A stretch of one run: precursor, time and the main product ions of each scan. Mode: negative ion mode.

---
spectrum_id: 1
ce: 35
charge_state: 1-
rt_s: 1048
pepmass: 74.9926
mz_array: [59.9661,74.9926]
intensity_array: [14,999]

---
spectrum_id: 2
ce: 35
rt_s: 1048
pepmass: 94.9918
mz_array: [58.9708,76.9689,94.9919]
intensity_array: [17,806,999]

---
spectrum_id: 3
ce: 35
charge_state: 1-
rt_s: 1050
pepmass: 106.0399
mz_array: [64.0181,65.0133,79.0290,106.0399]
intensity_array: [101,143,12,999]

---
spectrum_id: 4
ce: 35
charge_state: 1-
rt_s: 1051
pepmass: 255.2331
mz_array: [74.9926,148.9610,156.9423,172.9761,174.9407,188.9535,192.9507,214.9331,220.1438,220.1558,232.9440,236.9097,241.9129,255.2330]
intensity_array: [26,37,8,20,11,17,12,28,10,10,8,10,21,999]

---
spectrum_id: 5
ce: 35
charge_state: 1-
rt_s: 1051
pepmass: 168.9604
mz_array: [69.8977,72.0370,73.9218,90.9702,94.9630,94.9919,115.0288,125.0962,142.0403,150.9371,150.9888,168.9604]
intensity_array: [5,6,6,15,16,140,6,9,46,19,6,999]

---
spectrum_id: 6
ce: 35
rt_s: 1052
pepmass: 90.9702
mz_array: [50.0025,59.9662,64.0181,65.9564,70.0441,70.0544,74.9896,90.9702]
intensity_array: [54,13,11,7,6,7,83,999]

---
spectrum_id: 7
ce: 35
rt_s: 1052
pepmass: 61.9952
mz_array: [60.9920,61.9872,61.9952]
intensity_array: [7,999,354]

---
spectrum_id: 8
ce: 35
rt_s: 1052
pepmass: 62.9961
mz_array: [62.9962]
intensity_array: [999]

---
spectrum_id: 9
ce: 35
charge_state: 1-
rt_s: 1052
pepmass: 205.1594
mz_array: [56.9946,74.9926,76.9902,90.9700,138.9135,148.9613,162.0665,164.9386,178.0615,189.1285,190.9181,205.1594]
intensity_array: [14,15,8,8,11,11,6,17,6,7,8,999]

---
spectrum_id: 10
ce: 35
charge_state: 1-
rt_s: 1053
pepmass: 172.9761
mz_array: [65.0134,74.9926,81.0447,90.9702,91.0290,94.9794,106.0399,119.0241,131.0355,132.0559,132.9834,146.0352,154.9590,172.9762]
intensity_array: [48,338,21,653,32,38,26,45,22,76,652,63,999,604]

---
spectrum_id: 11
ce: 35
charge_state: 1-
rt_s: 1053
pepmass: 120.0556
mz_array: [61.9872,65.0134,65.9974,79.0289,93.0083,93.0446,94.9919,105.0321,120.0557]
intensity_array: [21,44,16,36,18,13,265,19,999]

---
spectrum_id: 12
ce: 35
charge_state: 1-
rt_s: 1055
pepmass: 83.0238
mz_array: [56.0005,65.0134,83.0239]
intensity_array: [5,10,999]

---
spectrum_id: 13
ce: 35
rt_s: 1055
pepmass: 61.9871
mz_array: [60.9920,61.9872,61.9952]
intensity_array: [7,999,358]

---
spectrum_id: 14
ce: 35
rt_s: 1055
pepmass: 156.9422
mz_array: [65.0133,74.9926,90.9702,92.0494,93.0527,115.0291,130.0401,156.9431]
intensity_array: [24,43,999,22,121,23,67,47]

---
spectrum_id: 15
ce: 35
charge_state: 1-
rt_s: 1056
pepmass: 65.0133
mz_array: [64.0055,64.9691,65.0133]
intensity_array: [23,8,999]

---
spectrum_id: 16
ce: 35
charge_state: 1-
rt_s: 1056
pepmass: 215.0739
mz_array: [65.9570,66.9649,74.9926,93.0527,142.9964,144.0000,144.0081,147.0999,148.9610,149.1157,174.9405,188.9536,192.9512,215.0738]
intensity_array: [90,227,48,37,41,45,50,96,487,128,131,58,90,999]

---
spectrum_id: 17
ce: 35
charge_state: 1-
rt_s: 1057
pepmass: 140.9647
mz_array: [63.9612,74.9926,75.9934,99.0553,114.0087]
intensity_array: [48,999,26,21,21]

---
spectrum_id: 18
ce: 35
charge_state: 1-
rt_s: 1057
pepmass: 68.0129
mz_array: [50.0024,65.9974,68.0130]
intensity_array: [375,33,999]

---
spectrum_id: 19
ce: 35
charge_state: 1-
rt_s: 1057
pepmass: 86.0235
mz_array: [51.4614,53.5652,70.1557,77.3856,86.0235]
intensity_array: [75,75,74,77,999]

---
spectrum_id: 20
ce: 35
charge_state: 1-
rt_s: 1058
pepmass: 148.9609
mz_array: [74.9926,75.9932,106.0399,148.9611]
intensity_array: [566,12,24,999]

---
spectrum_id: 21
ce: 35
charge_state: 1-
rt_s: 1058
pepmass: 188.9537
mz_array: [56.9946,74.9926,90.9702,106.0398,132.9833,147.0667,148.9610,149.9617,174.9406,188.9538]
intensity_array: [22,148,73,24,33,29,999,34,97,116]

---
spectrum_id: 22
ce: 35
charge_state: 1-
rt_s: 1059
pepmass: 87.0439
mz_array: [58.0013,58.0747,63.9392,87.0440]
intensity_array: [45,44,36,999]

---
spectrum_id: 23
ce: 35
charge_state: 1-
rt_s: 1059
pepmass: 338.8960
mz_array: [72.8747,206.9520,222.1538,222.1643,246.9453,256.8906,272.9245,286.9381,298.9032,303.8880,312.8773,312.9173,316.9138,338.8958]
intensity_array: [34,110,47,56,45,182,478,39,149,65,55,401,151,999]

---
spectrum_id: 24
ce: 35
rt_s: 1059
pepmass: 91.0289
mz_array: [50.0024,64.0179,64.9890,74.9896,75.9609,91.0290]
intensity_array: [202,50,37,491,29,999]

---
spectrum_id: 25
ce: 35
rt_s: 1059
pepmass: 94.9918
mz_array: [58.9707,76.9689,94.9919]
intensity_array: [24,847,999]

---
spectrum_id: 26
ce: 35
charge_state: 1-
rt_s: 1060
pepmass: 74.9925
mz_array: [59.9661,74.9926]
intensity_array: [13,999]

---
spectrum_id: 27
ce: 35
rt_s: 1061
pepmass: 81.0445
mz_array: [64.0182,65.0134,78.9579,81.0447]
intensity_array: [43,165,9,999]

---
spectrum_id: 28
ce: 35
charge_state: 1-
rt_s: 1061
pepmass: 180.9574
mz_array: [74.9926,140.9646,158.9753,180.9571]
intensity_array: [999,477,174,62]

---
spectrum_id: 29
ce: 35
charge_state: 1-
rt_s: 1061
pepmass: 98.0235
mz_array: [51.9611,80.0913,98.0236]
intensity_array: [21,19,999]

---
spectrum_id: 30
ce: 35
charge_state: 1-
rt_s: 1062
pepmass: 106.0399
mz_array: [64.0181,65.0133,79.0291,106.0399]
intensity_array: [106,160,6,999]

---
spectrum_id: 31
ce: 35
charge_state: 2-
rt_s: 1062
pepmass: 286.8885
mz_array: [74.9926,224.9476,227.9237,240.9129,241.4144,246.9297,253.9028,260.9088,261.4092,264.9432,273.8991,274.4000,286.8904,495.8377]
intensity_array: [409,120,144,239,88,304,172,374,111,101,999,206,461,98]

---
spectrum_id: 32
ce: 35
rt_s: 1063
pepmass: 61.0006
mz_array: [60.9919]
intensity_array: [999]

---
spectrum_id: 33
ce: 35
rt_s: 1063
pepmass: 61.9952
mz_array: [60.9920,61.9872,61.9952]
intensity_array: [6,999,362]

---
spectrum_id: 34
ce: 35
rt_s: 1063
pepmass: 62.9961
mz_array: [60.9920,62.9962]
intensity_array: [6,999]

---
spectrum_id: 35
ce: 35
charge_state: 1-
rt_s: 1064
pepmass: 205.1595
mz_array: [56.9946,74.9926,76.9902,90.9701,138.9135,148.9611,164.9388,189.1279,190.9182,205.1595]
intensity_array: [15,20,9,9,9,16,15,6,6,999]

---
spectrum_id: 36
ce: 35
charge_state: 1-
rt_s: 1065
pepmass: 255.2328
mz_array: [74.9926,106.0401,148.9612,172.9762,174.9406,188.9540,192.9513,214.9336,232.9437,235.9043,236.9086,241.9107,241.9233,255.2331]
intensity_array: [26,7,45,9,17,16,14,26,13,7,10,25,16,999]

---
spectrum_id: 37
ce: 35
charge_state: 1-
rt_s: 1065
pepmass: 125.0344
mz_array: [50.0123,58.0286,65.9973,67.0291,84.0080,96.0743,123.0394,125.0348]
intensity_array: [326,527,575,848,380,364,322,999]

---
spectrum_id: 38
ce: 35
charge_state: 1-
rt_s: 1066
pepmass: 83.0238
mz_array: [65.0134,83.0240]
intensity_array: [14,999]

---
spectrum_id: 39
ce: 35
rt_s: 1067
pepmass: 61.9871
mz_array: [60.9920,61.9872,61.9952]
intensity_array: [7,999,354]

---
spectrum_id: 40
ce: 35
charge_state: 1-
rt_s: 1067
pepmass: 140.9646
mz_array: [63.9613,74.9926,99.0552,114.0089]
intensity_array: [47,999,22,21]

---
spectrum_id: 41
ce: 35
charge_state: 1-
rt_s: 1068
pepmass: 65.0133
mz_array: [64.0055,65.0133]
intensity_array: [26,999]

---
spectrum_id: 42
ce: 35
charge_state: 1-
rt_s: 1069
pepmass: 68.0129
mz_array: [50.0025,65.9974,68.0130]
intensity_array: [362,35,999]

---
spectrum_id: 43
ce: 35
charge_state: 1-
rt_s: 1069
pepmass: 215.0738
mz_array: [65.9571,66.9649,74.9926,93.0528,142.9965,144.0000,144.0079,147.0999,148.9610,149.1156,174.9406,188.9539,192.9512,215.0738]
intensity_array: [109,211,46,34,35,48,53,91,499,131,136,49,91,999]

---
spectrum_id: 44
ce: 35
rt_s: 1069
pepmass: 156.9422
mz_array: [65.0133,74.9927,90.9702,92.0495,93.0528,130.0401,156.9429]
intensity_array: [23,47,999,24,113,63,49]

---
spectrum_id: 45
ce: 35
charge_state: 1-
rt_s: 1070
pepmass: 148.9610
mz_array: [74.9926,75.9934,106.0400,148.9610]
intensity_array: [581,21,30,999]

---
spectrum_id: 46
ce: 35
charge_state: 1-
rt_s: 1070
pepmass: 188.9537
mz_array: [56.9946,65.0133,74.9926,90.9702,106.0399,132.9832,147.0669,148.0508,148.9610,149.9620,162.0666,174.9405,188.9538]
intensity_array: [27,22,164,65,36,38,37,22,999,22,26,115,109]

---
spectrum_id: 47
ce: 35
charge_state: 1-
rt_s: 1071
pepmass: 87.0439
mz_array: [54.4193,61.1891,63.5926,68.8584,75.4385,75.4522,75.5263,87.0440]
intensity_array: [37,42,43,45,52,38,35,999]

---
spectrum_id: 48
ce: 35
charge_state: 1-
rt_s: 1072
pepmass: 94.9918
mz_array: [58.9708,76.9689,94.9919]
intensity_array: [17,724,999]

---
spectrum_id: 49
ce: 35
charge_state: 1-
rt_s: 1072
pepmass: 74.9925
mz_array: [59.9661,74.9926]
intensity_array: [13,999]

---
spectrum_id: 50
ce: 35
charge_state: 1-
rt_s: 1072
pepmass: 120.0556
mz_array: [51.9137,65.0133,66.8862,79.0290,93.0082,94.9919,105.0323,120.0557]
intensity_array: [8,35,11,31,16,256,10,999]

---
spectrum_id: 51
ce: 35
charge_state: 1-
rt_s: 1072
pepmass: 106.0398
mz_array: [64.0181,65.0133,73.0410,79.0289,106.0400]
intensity_array: [108,146,5,6,999]

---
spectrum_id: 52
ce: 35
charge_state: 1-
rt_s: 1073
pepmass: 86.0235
mz_array: [50.5964,55.0070,66.7128,66.7712,69.3064,69.3228,72.2765,83.3987,86.0235]
intensity_array: [50,49,51,53,51,53,59,52,999]

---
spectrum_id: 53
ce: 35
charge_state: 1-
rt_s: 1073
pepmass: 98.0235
mz_array: [66.0085,86.0148,98.0236]
intensity_array: [18,18,999]

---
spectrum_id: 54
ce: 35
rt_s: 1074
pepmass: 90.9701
mz_array: [50.0024,54.9680,59.9186,59.9660,73.9835,74.9896,90.9702]
intensity_array: [30,6,7,13,7,84,999]

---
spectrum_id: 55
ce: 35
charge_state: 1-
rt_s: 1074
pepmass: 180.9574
mz_array: [74.9926,140.9647,158.9753,180.9570]
intensity_array: [999,439,169,34]

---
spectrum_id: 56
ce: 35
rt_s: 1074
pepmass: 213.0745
mz_array: [63.9613,64.9691,65.9685,92.0494,93.0528,136.0430,141.0007,142.0043,147.1000,148.1124,149.1157,156.0118,157.0154,213.0782]
intensity_array: [87,199,14,30,34,26,34,43,70,15,120,15,19,999]

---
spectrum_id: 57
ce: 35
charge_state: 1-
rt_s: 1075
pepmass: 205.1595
mz_array: [56.9946,74.9925,76.9902,82.0400,90.9701,138.9137,148.9611,164.9392,189.1281,190.9181,205.1594]
intensity_array: [22,19,8,7,9,8,12,20,6,6,999]

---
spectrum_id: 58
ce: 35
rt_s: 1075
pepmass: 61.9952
mz_array: [60.9920,61.9872,61.9952]
intensity_array: [7,999,356]

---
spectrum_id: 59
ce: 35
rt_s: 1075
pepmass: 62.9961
mz_array: [60.9919,62.9962]
intensity_array: [5,999]

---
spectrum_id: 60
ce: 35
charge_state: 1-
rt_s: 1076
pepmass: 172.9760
mz_array: [65.0134,67.0290,74.9926,90.9702,91.0289,94.9796,119.0241,131.0354,132.0559,132.9834,146.0351,146.0715,154.9590,172.9762]
intensity_array: [49,29,316,567,63,28,52,30,114,571,109,37,999,530]

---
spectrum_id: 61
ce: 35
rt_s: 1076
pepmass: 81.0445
mz_array: [58.9354,64.0181,65.0133,81.0446]
intensity_array: [8,46,153,999]

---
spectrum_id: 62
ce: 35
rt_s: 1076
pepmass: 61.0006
mz_array: [60.9919]
intensity_array: [999]

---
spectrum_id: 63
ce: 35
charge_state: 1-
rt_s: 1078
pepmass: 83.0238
mz_array: [56.0004,65.0133,65.9974,83.0239]
intensity_array: [7,13,7,999]

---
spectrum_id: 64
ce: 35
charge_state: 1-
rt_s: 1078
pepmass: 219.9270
mz_array: [62.9125,74.9927,204.9991,205.1245,206.9952,216.7663,216.7792,217.0963]
intensity_array: [131,999,170,153,148,825,362,158]

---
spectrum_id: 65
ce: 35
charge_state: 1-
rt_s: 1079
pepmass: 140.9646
mz_array: [63.9612,74.9926,114.0086]
intensity_array: [49,999,26]

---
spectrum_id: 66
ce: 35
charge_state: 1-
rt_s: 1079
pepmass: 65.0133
mz_array: [64.0055,64.9691,65.0133]
intensity_array: [21,6,999]

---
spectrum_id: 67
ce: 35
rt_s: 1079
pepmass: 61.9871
mz_array: [60.9920,61.9872,61.9953]
intensity_array: [7,999,369]

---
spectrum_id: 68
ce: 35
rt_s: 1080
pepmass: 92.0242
mz_array: [50.0024,65.0134,92.0242]
intensity_array: [58,999,684]

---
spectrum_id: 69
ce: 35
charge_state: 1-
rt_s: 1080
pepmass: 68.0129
mz_array: [50.0024,65.9973,68.0130]
intensity_array: [366,25,999]

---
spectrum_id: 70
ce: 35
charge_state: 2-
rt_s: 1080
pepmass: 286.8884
mz_array: [74.9927,206.9367,216.3559,224.9473,240.9127,246.9301,260.9090,264.9433,273.8992,274.3987,286.8885,302.0261,330.9086,495.8381]
intensity_array: [370,145,366,123,193,225,601,99,999,140,319,199,110,139]

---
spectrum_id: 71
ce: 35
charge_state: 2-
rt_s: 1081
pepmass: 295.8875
mz_array: [74.9925,220.8584,247.9135,256.9188,269.9085,269.9223,270.4092,273.9893,282.3873,282.8844,282.8979,282.9124,283.3979,295.8877]
intensity_array: [300,186,215,178,714,161,135,146,132,170,999,241,386,429]

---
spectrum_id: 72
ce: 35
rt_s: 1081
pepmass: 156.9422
mz_array: [74.9926,90.9702,92.0494,93.0527,115.0291,130.0401,156.9430]
intensity_array: [45,999,22,117,20,58,52]

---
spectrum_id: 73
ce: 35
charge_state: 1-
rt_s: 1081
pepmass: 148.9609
mz_array: [65.9973,74.9926,75.9935,90.9701,106.0399,148.9610]
intensity_array: [13,561,15,15,28,999]

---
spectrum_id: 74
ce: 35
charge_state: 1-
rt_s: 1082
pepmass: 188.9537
mz_array: [74.9926,90.9702,106.0398,132.9833,147.0666,148.0508,148.9610,174.9406,188.9538]
intensity_array: [162,55,23,22,26,27,999,92,106]

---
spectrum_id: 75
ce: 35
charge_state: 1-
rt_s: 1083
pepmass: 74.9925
mz_array: [59.9661,74.9926]
intensity_array: [13,999]

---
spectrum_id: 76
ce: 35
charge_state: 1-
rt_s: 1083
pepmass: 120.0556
mz_array: [61.9872,65.0133,65.9974,79.0290,93.0082,94.9919,105.0321,120.0557]
intensity_array: [23,37,14,36,20,224,13,999]

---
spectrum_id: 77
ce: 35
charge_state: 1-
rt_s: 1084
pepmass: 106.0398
mz_array: [64.0181,65.0133,79.0289,106.0399]
intensity_array: [107,150,7,999]

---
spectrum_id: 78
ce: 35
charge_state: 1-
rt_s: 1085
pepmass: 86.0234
mz_array: [50.1268,53.5244,58.7237,61.1982,69.7231,69.8332,72.0411,86.0235]
intensity_array: [52,53,55,55,56,56,60,999]

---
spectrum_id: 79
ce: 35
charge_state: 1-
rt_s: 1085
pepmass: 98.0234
mz_array: [58.9954,70.0287,98.0236]
intensity_array: [18,20,999]

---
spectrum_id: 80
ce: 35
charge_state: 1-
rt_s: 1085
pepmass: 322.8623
mz_array: [50.0537,190.9185,226.9876,230.9106,256.8907,256.9468,287.8904,296.8831,296.9388,300.8796,302.0230,307.1574,309.8718,322.8620]
intensity_array: [28,45,32,45,999,103,45,729,177,69,39,39,37,678]

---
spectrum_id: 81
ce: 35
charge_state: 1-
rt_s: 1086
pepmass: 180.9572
mz_array: [74.9926,140.9647,158.9754,180.9576]
intensity_array: [999,452,155,29]

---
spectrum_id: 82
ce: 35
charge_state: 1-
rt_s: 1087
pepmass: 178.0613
mz_array: [61.9872,65.0134,82.0400,109.0396,119.0241,121.0400,124.0507,136.0507,137.9400,151.0504,178.0613]
intensity_array: [999,585,454,493,314,324,377,421,817,457,578]

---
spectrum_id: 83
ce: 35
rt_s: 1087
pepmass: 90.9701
mz_array: [50.0024,58.9311,59.9662,64.0182,66.9385,74.9896,86.9441,90.9702]
intensity_array: [47,8,9,10,8,105,8,999]

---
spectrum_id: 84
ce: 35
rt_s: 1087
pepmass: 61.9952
mz_array: [60.9919,61.9872,61.9952]
intensity_array: [5,999,385]

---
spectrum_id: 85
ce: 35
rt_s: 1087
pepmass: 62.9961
mz_array: [60.9919,62.9961]
intensity_array: [5,999]

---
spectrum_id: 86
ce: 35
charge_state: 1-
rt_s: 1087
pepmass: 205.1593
mz_array: [56.9945,74.9925,76.9902,90.9701,136.0503,138.9134,148.0508,148.9610,163.0618,164.9390,178.0615,189.1278,190.9186,205.1594]
intensity_array: [16,15,10,7,5,11,6,15,6,21,9,9,7,999]

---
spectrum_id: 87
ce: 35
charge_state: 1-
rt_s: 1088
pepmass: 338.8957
mz_array: [206.9523,221.7584,256.8907,256.9466,272.9246,298.9040,303.8872,312.8576,312.8783,312.9170,316.9145,325.8685,330.9280,338.8961]
intensity_array: [87,94,243,64,528,214,68,48,60,442,136,40,55,999]

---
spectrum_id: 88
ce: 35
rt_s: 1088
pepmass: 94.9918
mz_array: [58.9708,76.9689,94.9919]
intensity_array: [20,671,999]

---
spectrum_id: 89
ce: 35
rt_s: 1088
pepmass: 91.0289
mz_array: [50.0025,59.9661,68.0815,74.9896,91.0290]
intensity_array: [226,35,30,473,999]

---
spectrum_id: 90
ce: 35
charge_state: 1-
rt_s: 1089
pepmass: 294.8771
mz_array: [74.9926,97.0153,188.9390,223.1096,225.1903,242.9003,248.9014,253.9030,261.8914,268.8976,268.9417,281.8877,294.8766]
intensity_array: [518,85,228,222,76,255,294,100,620,177,122,999,820]

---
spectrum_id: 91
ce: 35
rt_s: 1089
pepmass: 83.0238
mz_array: [65.0133,83.0239]
intensity_array: [13,999]

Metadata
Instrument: Q Exactive
Latitude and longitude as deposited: 48.15 N, 123.01 W
Material: marine particulate matter on filter
Method: HILIC negative mode DDA
Time: 6 hours
Setting: Puget Sound seawater, 8 m depth, summer
Treatment: 13C7,15N-labelled homarine
Dose: 90 nM
Title: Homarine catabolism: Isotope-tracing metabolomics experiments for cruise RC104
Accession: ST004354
